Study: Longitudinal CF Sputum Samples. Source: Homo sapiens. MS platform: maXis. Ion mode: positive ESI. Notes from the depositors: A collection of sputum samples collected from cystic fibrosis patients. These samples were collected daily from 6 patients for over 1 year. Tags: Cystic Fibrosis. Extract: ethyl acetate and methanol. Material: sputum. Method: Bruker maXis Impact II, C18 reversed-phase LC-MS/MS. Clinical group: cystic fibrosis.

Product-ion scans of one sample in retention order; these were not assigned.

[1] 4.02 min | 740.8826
```
(740.881, 999)
(732.328, 120)
(726.732, 100)
(696.857, 102)
(693.332, 101)
(690.779, 105)
(687.734, 99)
(681.844, 162)
(681.738, 140)
(679.720, 132)
(667.878, 107)
(666.886, 111)
(659.233, 110)
(648.420, 108)
(640.315, 137)
(639.811, 250)
(615.271, 104)
(605.157, 132)
(583.779, 107)
(566.331, 102)
(521.298, 121)
(496.332, 95)
(470.297, 357)
(462.242, 132)
(443.241, 101)
(424.694, 97)
(325.177, 100)
(292.099, 143)
(274.090, 162)
(261.151, 104)
(225.136, 101)
(225.099, 121)
(216.136, 140)
(215.142, 103)
(173.090, 109)
(160.085, 123)
```

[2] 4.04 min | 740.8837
```
(740.879, 999)
(737.797, 87)
(715.848, 77)
(708.041, 78)
(696.356, 163)
(685.437, 77)
(678.555, 92)
(677.870, 97)
(653.556, 79)
(644.874, 75)
(643.656, 79)
(639.809, 102)
(636.881, 83)
(634.365, 101)
(625.661, 96)
(615.290, 110)
(614.301, 227)
(605.636, 87)
(583.255, 88)
(501.203, 149)
(495.261, 75)
(468.290, 76)
(450.755, 117)
(449.842, 78)
(429.179, 88)
(381.246, 91)
(373.167, 77)
(354.259, 75)
(323.122, 72)
(292.097, 74)
(226.099, 141)
(225.093, 170)
(203.138, 134)
(201.124, 72)
(196.060, 74)
(86.097, 162)
```

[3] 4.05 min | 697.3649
```
(697.365, 999)
(695.603, 79)
(695.164, 79)
(694.835, 92)
(694.497, 96)
(694.325, 88)
(694.070, 87)
(693.609, 85)
(692.388, 83)
(665.228, 80)
(663.333, 118)
(658.357, 79)
(653.336, 269)
(641.339, 101)
(637.041, 80)
(634.749, 77)
(632.377, 82)
(613.641, 96)
(584.365, 102)
(581.358, 87)
(575.648, 82)
(527.249, 105)
(509.245, 126)
(470.301, 118)
(463.209, 76)
(462.707, 137)
(442.248, 81)
(370.220, 99)
(338.184, 92)
(334.130, 101)
(296.142, 85)
(285.130, 119)
(268.162, 161)
(219.082, 95)
(189.127, 84)
(129.100, 181)
```

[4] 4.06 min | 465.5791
```
(463.202, 136)
(462.719, 436)
(451.545, 128)
(448.723, 99)
(431.247, 119)
(416.180, 100)
(415.184, 150)
(414.173, 231)
(398.182, 147)
(396.167, 119)
(381.690, 261)
(381.190, 972)
(370.177, 129)
(367.690, 208)
(367.198, 284)
(358.205, 100)
(348.206, 127)
(347.967, 113)
(305.138, 100)
(285.135, 166)
(275.125, 300)
(268.168, 190)
(247.129, 119)
(240.168, 283)
(236.122, 125)
(235.116, 344)
(207.119, 165)
(203.134, 151)
(202.106, 131)
(164.126, 105)
(155.079, 300)
(136.072, 626)
(127.083, 135)
(110.067, 999)
(86.090, 195)
(83.057, 105)
```

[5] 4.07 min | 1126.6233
```
(1126.631, 999)
(1122.382, 72)
(1112.368, 63)
(1102.425, 95)
(1089.157, 106)
(1084.116, 95)
(1073.732, 59)
(1071.738, 75)
(1062.021, 58)
(1061.703, 101)
(1045.973, 79)
(1045.496, 90)
(1034.833, 69)
(1030.269, 65)
(1028.692, 74)
(1026.199, 62)
(1010.416, 73)
(997.716, 72)
(987.544, 109)
(961.435, 58)
(939.321, 69)
(921.766, 78)
(899.189, 63)
(881.606, 58)
(854.092, 63)
(658.246, 66)
(599.311, 63)
(510.241, 63)
(487.288, 90)
(434.152, 80)
(339.092, 61)
(294.103, 119)
(274.084, 85)
(219.074, 55)
(138.053, 132)
```

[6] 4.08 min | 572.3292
```
(572.324, 172)
(565.325, 67)
(564.328, 235)
(563.827, 529)
(563.323, 999)
(525.272, 117)
(454.273, 65)
(447.936, 66)
(429.216, 89)
(420.812, 66)
(397.249, 94)
(379.227, 86)
(351.704, 194)
(340.255, 78)
(329.183, 173)
(311.167, 223)
(305.135, 72)
(302.172, 352)
(298.166, 72)
(265.116, 68)
(254.155, 92)
(243.149, 83)
(242.145, 261)
(239.111, 74)
(229.163, 77)
(223.155, 67)
(215.136, 125)
(214.151, 473)
(197.131, 169)
(196.143, 409)
(185.094, 67)
(173.128, 92)
(120.076, 209)
(101.065, 68)
(86.091, 293)
(84.039, 86)
```

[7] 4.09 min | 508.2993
```
(505.722, 300)
(481.005, 367)
(480.486, 257)
(474.262, 260)
(451.000, 287)
(444.004, 278)
(438.815, 348)
(433.245, 312)
(432.161, 281)
(424.976, 339)
(424.499, 516)
(423.180, 309)
(420.974, 272)
(395.483, 260)
(379.234, 244)
(373.241, 406)
(352.218, 309)
(342.968, 250)
(327.999, 327)
(321.930, 409)
(303.176, 321)
(302.160, 315)
(296.198, 391)
(283.202, 302)
(272.085, 250)
(254.159, 492)
(239.095, 290)
(226.081, 373)
(223.155, 275)
(201.120, 715)
(183.109, 510)
(173.126, 999)
(137.072, 266)
(120.075, 525)
(112.082, 287)
(86.095, 321)
```

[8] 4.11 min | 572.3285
```
(572.323, 262)
(564.325, 224)
(563.821, 278)
(563.319, 999)
(558.342, 109)
(554.816, 115)
(525.272, 93)
(449.238, 106)
(439.331, 109)
(426.245, 104)
(425.233, 113)
(407.234, 96)
(397.241, 177)
(384.204, 91)
(380.240, 102)
(379.234, 171)
(352.194, 91)
(351.702, 109)
(342.724, 86)
(339.201, 105)
(332.158, 81)
(329.183, 140)
(312.154, 394)
(311.194, 80)
(311.169, 112)
(302.174, 200)
(254.150, 102)
(242.150, 366)
(224.138, 194)
(215.157, 109)
(214.153, 552)
(197.125, 433)
(196.144, 167)
(173.121, 102)
(136.071, 99)
(129.095, 112)
```

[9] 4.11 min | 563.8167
```
(561.214, 275)
(560.945, 254)
(559.277, 238)
(558.316, 243)
(557.309, 236)
(547.145, 247)
(537.946, 368)
(537.627, 238)
(522.589, 257)
(472.253, 350)
(425.242, 270)
(408.753, 234)
(401.235, 429)
(397.242, 779)
(380.236, 261)
(379.232, 325)
(367.093, 234)
(351.695, 726)
(342.693, 327)
(337.107, 259)
(312.158, 531)
(304.174, 279)
(302.171, 872)
(295.149, 304)
(289.110, 225)
(254.166, 363)
(240.098, 243)
(237.135, 563)
(236.148, 225)
(215.076, 254)
(205.115, 325)
(197.123, 291)
(174.124, 516)
(173.126, 999)
(136.075, 284)
(86.097, 257)
```

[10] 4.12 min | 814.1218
```
(814.116, 642)
(812.551, 500)
(811.375, 390)
(808.140, 701)
(805.924, 347)
(786.444, 473)
(772.350, 351)
(765.421, 430)
(748.456, 384)
(739.364, 367)
(727.407, 407)
(720.726, 377)
(716.355, 334)
(707.392, 334)
(700.371, 609)
(699.893, 433)
(699.417, 380)
(697.394, 370)
(693.147, 410)
(691.928, 328)
(688.416, 344)
(614.326, 404)
(596.308, 675)
(538.266, 463)
(536.531, 341)
(522.310, 628)
(521.801, 427)
(518.299, 457)
(505.497, 360)
(430.234, 999)
(413.210, 351)
(351.205, 443)
(274.093, 427)
(234.107, 903)
(229.151, 437)
(147.072, 463)
```

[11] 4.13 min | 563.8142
```
(554.982, 272)
(552.517, 456)
(546.800, 291)
(541.815, 289)
(503.180, 275)
(469.466, 317)
(456.775, 427)
(451.534, 382)
(449.236, 413)
(442.894, 396)
(407.223, 498)
(401.263, 291)
(398.248, 498)
(397.236, 447)
(379.238, 733)
(373.242, 484)
(351.698, 578)
(332.175, 362)
(312.152, 863)
(294.164, 481)
(275.123, 303)
(271.127, 277)
(265.151, 275)
(258.172, 275)
(254.166, 269)
(236.944, 360)
(215.132, 272)
(198.129, 280)
(197.126, 320)
(173.123, 430)
(157.096, 280)
(155.117, 402)
(145.092, 286)
(86.092, 999)
```

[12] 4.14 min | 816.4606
```
(816.457, 999)
(727.407, 229)
(715.718, 108)
(699.399, 140)
(670.681, 128)
(670.064, 127)
(617.323, 113)
(615.342, 147)
(614.331, 477)
(596.319, 263)
(586.337, 230)
(568.309, 117)
(520.777, 113)
(517.295, 125)
(501.249, 415)
(483.242, 173)
(456.224, 167)
(455.237, 121)
(447.211, 161)
(429.259, 144)
(426.210, 109)
(414.220, 160)
(410.247, 172)
(388.103, 159)
(370.153, 144)
(315.165, 296)
(302.152, 105)
(300.167, 154)
(298.174, 105)
(297.172, 125)
(272.176, 430)
(235.110, 109)
(234.103, 396)
(203.142, 227)
(199.106, 154)
(159.089, 233)
```
